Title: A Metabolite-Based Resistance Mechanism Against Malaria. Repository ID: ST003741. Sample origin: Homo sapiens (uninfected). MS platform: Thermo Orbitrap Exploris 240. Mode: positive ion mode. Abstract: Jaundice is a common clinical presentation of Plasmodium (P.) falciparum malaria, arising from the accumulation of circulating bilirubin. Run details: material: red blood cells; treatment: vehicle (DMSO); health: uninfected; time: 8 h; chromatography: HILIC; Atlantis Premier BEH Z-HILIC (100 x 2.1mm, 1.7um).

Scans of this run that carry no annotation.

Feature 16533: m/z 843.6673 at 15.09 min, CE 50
mz,intensity
588.6711,100
773.6083,100

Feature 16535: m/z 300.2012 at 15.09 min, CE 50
mz,intensity
228.4341,100
146.1893,89
53.0286,83
94.4218,82
88.7441,78
282.7769,76

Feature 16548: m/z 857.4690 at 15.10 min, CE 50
mz,intensity
620.1783,100

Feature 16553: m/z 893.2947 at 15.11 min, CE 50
mz,intensity
758.6934,100

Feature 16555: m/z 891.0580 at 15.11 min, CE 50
mz,intensity
835.7780,100
809.9585,85

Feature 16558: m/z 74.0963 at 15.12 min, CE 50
mz,intensity
74.0964,100
46.0650,11

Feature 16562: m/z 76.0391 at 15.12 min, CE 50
mz,intensity
76.0392,100
49.7412,51
51.8953,46
48.4608,45
52.3621,44
57.9235,43
40.4819,39

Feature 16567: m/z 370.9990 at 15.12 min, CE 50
mz,intensity
97.4661,100
162.3679,96
53.7115,94
200.3575,92
210.3306,85

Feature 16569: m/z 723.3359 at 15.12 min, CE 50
mz,intensity
110.0712,100
84.0806,67
86.0964,59
404.0069,53
129.1028,47

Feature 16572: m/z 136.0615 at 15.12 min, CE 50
mz,intensity
136.0618,100
131.5527,10

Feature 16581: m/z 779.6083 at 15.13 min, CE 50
mz,intensity
739.4229,100

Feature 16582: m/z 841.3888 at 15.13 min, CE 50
mz,intensity
745.9131,100
707.9579,99
